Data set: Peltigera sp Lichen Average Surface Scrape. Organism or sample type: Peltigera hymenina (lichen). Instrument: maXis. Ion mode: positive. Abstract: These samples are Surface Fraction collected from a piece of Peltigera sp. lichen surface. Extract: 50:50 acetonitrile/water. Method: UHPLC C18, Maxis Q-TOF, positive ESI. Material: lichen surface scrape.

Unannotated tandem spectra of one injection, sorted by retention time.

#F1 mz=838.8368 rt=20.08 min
       m/z  abundance
=====================
  150.9365        514
  154.9064        698
  158.9651       1592
  172.1122        587
  173.0780       5434
  174.0793       1310
  175.1233        722
  200.9759        808
  226.8991        624
  226.9509       9999
  227.9616        734
  268.9583        526
  302.0943        526
  362.9243       2007
  415.8890        551
  430.9146       2411
  437.7000        734
  498.8948       1236
  498.9303        575
  509.3884        942
  510.3881        600
  566.8892       2337
  567.8881        857
  581.4560        551
  621.2673        526
  634.8702       1933
  636.8967        624
  685.4282        587
  687.4495        539
  701.0399        673
  702.8606       3769
  702.9435        551
  703.8644       1150
  770.8523       1395
  835.7501        673
  836.7727        563

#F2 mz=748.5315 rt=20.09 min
       m/z  abundance
=====================
  126.0586        559
  129.9863        683
  132.9801        559
  135.1116        575
  139.1107        714
  146.1627        792
  155.9634        699
  158.9599        605
  191.9242        683
  200.9533        745
  215.1268        683
  226.9536       2127
  242.9202        962
  262.0637        575
  270.9629        559
  289.1089        605
  298.9133        652
  342.1947        590
  362.9333       1677
  431.9189        652
  435.2716        590
  497.3051        605
  510.4311        575
  525.3594        730
  566.9293        605
  582.9255        652
  583.8750        699
  587.4689        605
  588.4743        605
  613.4391        652
  634.8810        745
  696.1266        590
  703.0543        901
  745.4761       1164
  746.5798        730
  748.5331       9999

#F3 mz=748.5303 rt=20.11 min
       m/z  abundance
=====================
  122.9135        403
  174.9321        470
  200.9492        493
  206.8118        493
  219.0254        493
  224.1031        414
  226.9491        952
  247.1282        582
  259.9012        515
  265.9592        660
  271.1020        493
  310.8936        526
  322.2248        515
  334.2898        638
  371.1671        437
  380.8966        448
  420.8814        425
  465.2023        425
  468.3629        437
  470.2773        459
  473.1086        482
  509.4704        470
  514.8529        560
  516.8781        582
  525.7940        437
  572.5122        470
  685.4234        739
  686.4256        482
  712.3789        425
  725.0350        448
  744.4833        470
  744.5702        515
  744.8363        526
  745.0101        604
  745.4752        459
  748.5264       9999

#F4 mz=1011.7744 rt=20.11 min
       m/z  abundance
=====================
  107.0140        452
  158.9610        684
  193.7969        606
  195.8362        606
  217.1033        485
  226.9489       2700
  265.9576        485
  270.9742        529
  288.3089        640
  295.1655        540
  305.2519        452
  362.9200        992
  390.9094        496
  399.1451        606
  430.9112        882
  436.6651        474
  509.3895        783
  525.1872        507
  525.3669       9999
  525.4663        529
  525.8914        518
  526.3710       3725
  526.4377        496
  527.3686       1202
  531.5023        540
  541.2214        485
  634.8822        595
  686.4152        474
  716.7895        463
  736.8568        474
  741.8898        496
  770.8444        485
  771.3637        507
  840.8639        474
  904.4151        485
  940.5683        551

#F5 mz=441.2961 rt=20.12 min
       m/z  abundance
=====================
  135.1085        597
  163.1446        846
  172.2078        929
  173.0813        730
  226.9539       1045
  237.1410        746
  238.9158        763
  239.9106        680
  303.7969        647
  371.1617        779
  375.1928        812
  401.2675       1161
  420.3918        995
  421.3599        564
  423.2655        597
  437.2298        398
  438.2331       1128
  438.9766        630
  439.2446        580
  439.3564        730
  441.2918       9999

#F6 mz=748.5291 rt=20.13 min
       m/z  abundance
=====================
  129.9904        440
  134.9998        393
  146.1161        431
  173.1153        449
  197.9698        421
  217.1093        374
  226.9508        618
  227.9573        421
  242.9192        384
  265.9638        534
  301.9749        421
  308.9947        468
  310.9079        365
  311.8280        393
  318.2466        356
  357.2209        402
  366.8814        374
  406.8364        374
  414.0985        449
  442.8675        346
  496.3202        721
  509.3962        393
  540.3286        412
  542.9271        374
  586.4689        356
  586.7870        384
  589.5238        374
  616.5400        431
  628.8369        412
  686.4130        506
  709.3728        580
  730.5084        665
  730.8779        346
  744.5327        412
  746.4764        365
  748.5267       9999

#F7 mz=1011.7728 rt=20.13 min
       m/z  abundance
=====================
  147.8898        464
  158.9617        426
  202.0992        464
  217.1210        388
  226.9471       1324
  227.9573        823
  242.2468        369
  306.8747        397
  316.2721        445
  327.2354        369
  362.9176        842
  363.7431        454
  364.3773        388
  365.9670        388
  385.1621        416
  386.3661        407
  396.6561        445
  430.9130        624
  442.8591        426
  455.1906        416
  461.1206        530
  504.5769        378
  510.3975        416
  521.4541        435
  522.8730        426
  525.3674       9999
  526.3707       3557
  527.3736        946
  528.3735        492
  809.3311        473
  835.4078        378
  840.7836        501
  945.8383        388
  974.7879        435
 1007.7979        388
 1011.7794        530

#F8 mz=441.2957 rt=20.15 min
       m/z  abundance
=====================
  144.0791        871
  158.9667        871
  168.9905        697
  175.1491        749
  179.1331        819
  181.0802        679
  189.1685        801
  191.1776        610
  212.1044        836
  225.0799        906
  226.9440        784
  260.8920        801
  289.3593        610
  306.8911        697
  321.3306        854
  354.9356        697
  355.3595        644
  357.9794        732
  358.1488        697
  371.1536        923
  371.2959        854
  374.8711        871
  407.8791        697
  420.3860        662
  421.3726       1463
  424.2388        714
  438.2329       1306
  438.3371        697
  439.2373        505
  441.2985       9999

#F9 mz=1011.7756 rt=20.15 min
       m/z  abundance
=====================
  158.9653        693
  170.1932        403
  226.9551       2370
  227.9537        384
  305.9810        384
  311.1412        450
  325.0302        394
  351.1884        478
  362.9322        815
  371.1004        478
  400.8767        384
  430.9272       1237
  449.3731        403
  506.5935        384
  509.3942       1143
  517.2115        431
  525.3679       9999
  525.5827        422
  526.3143        609
  526.3721       3767
  527.0713        412
  527.3704       1555
  527.4862        394
  527.5192        525
  527.9764        497
  528.8182        422
  566.8580        394
  686.4611        394
  701.4189        487
  702.8836        487
  736.5317        422
  748.5491        394
  749.5151        412
  939.6074        543
  942.2961        403
 1009.3583        412

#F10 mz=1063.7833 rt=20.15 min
       m/z  abundance
=====================
  125.1307        699
  174.9305        734
  189.2096        699
  226.9510       2693
  242.9219        734
  243.9486        857
  265.9636        716
  306.8914        961
  307.0542        752
  321.8196        839
  339.0869        752
  362.9317       1958
  363.2783        682
  378.8849        752
  381.4429        769
  400.7755        716
  404.7939        857
  441.9949        787
  444.8567        769
  446.8873        734
  447.9071        752
  482.2112        787
  498.9021        804
  509.1990        769
  509.3966       9999
  510.3964       3252
  537.2823        909
  548.4954        682
  577.3821       9369
  577.4695        752
  578.3918       3357
  578.8450       1433
  579.3733       2080
  685.4398        716
  914.2755        716
 1063.7970        839

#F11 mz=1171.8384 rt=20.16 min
       m/z  abundance
=====================
  172.9513        520
  226.9470        629
  242.9259        629
  280.9005        533
  343.0234        602
  362.9175       1258
  429.1559        547
  478.4817        602
  495.2480        561
  498.8864        725
  506.3203        588
  507.4495        533
  509.4003       1285
  515.5653        533
  566.8957        821
  619.5369        575
  627.9173        547
  634.1569        711
  663.4316        533
  664.4174        547
  664.4550        670
  684.3999        684
  685.4344       9999
  685.8459        588
  686.3235        547
  686.4383       2873
  687.4414       2202
  687.6035        547
  688.4296        821
  702.8640        602
  709.3798        575
  748.5156        875
  892.8580        547
  926.3208        561
  928.7697        547
 1171.8466       1053

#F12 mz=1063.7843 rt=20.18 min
       m/z  abundance
=====================
  216.9140        856
  219.1209        705
  226.8659        822
  226.9523       2097
  242.9227        755
  270.9561        856
  288.9336        806
  295.9439        788
  303.9684        788
  304.9742        688
  379.8972        721
  431.9143        688
  437.1831       1241
  439.1373        755
  442.8865        939
  444.8705        772
  446.8661        721
  450.8170        688
  509.3940       9999
  509.4823        772
  510.3999       4965
  510.4531        688
  545.3672        856
  575.4417        755
  576.8286        973
  577.2159        788
  577.3831       7216
  578.3162        705
  578.3882       1393
  578.4502        755
  578.8409        990
  579.3826        738
  730.5265        688
  822.3304        822
  984.7918        705
 1063.7908        806

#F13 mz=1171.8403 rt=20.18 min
       m/z  abundance
=====================
  226.9540       1081
  242.9193        576
  280.9171        749
  408.9327        691
  420.8838        648
  430.9213        893
  465.1964        605
  483.2036        605
  493.1193        691
  498.9079        576
  507.1354        677
  509.3930       1758
  525.3832       1052
  559.8098        663
  603.0179        591
  622.0955        576
  635.5457        619
  663.4467       1037
  684.4025        677
  685.4311       9999
  685.6343        648
  686.4370       3313
  687.1649        648
  687.4486       1542
  690.9788        749
  702.8320        648
  712.6805        778
  769.1586        634
  805.4556        720
  863.5100        634
  902.8073        735
  906.8160        691
  929.2849        634
 1079.0387        634
 1105.7917        648
 1171.8492        591

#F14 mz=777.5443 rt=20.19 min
       m/z  abundance
=====================
   83.8978        568
  118.1273        885
  137.1343        503
  158.9641       1814
  217.1143        579
  220.9334       1224
  226.9516       2907
  257.2501        655
  259.7396        710
  263.2606        710
  269.7033        590
  288.9230       4165
  290.9265        503
  291.1885        503
  291.9098        536
  294.9374       4743
  295.9411        568
  300.8989        579
  310.9171        579
  313.2608        503
  338.3036        514
  418.8781        644
  424.9202       1147
  497.3040        503
  499.3098        688
  509.4119        798
  522.3093        831
  536.3148        601
  615.4921        547
  646.8421        732
  694.3116        557
  705.8231        536
  713.3036        557
  726.8579        579
  750.0820        525
  777.5476       9999

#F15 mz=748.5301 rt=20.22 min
       m/z  abundance
=====================
   95.0834        668
  133.1013        831
  158.9649        733
  177.1632        879
  191.1771        749
  194.2411        798
  203.0430        668
  203.1707        700
  205.1994       1515
  209.1143        684
  217.1014        684
  217.1902        928
  234.9583        765
  245.2318        733
  250.9282        668
  276.2589        684
  288.9218        749
  319.2317        668
  383.7503        684
  409.3659        912
  428.3674        782
  497.3124        651
  506.3008        733
  506.3662        896
  523.3614        684
  524.3271        684
  525.2436        684
  525.3557        668
  551.2052        668
  664.9736        684
  704.7416        668
  728.2831        668
  745.6971        700
  746.0323        977
  746.7953        700
  748.5283       9999

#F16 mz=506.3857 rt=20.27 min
       m/z  abundance
=====================
   71.0974       2367
  109.1007       2319
  135.1118       2221
  147.1163       2416
  149.1286       2705
  165.1654       2367
  168.1536       2416
  173.1323       2463
  191.1799       4397
  193.1985       3091
  203.1813       4492
  217.1960       2898
  226.9774       2367
  232.2039       2416
  245.2289       4348
  250.9369       2754
  257.2325       2416
  259.2353       3767
  273.2478       2367
  369.3505       2946
  409.3830       9999
  410.3852       5556
  410.4301       2802
  417.8361       2561
  419.1821       2802
  422.9125       2270
  437.2385       2754
  441.2848       3913
  449.3692       4106
  452.2560       2463
  462.7924       2319
  464.9786       2512
  465.8245       2367
  478.2606       2512
  487.2602       2463
  504.4470       3479
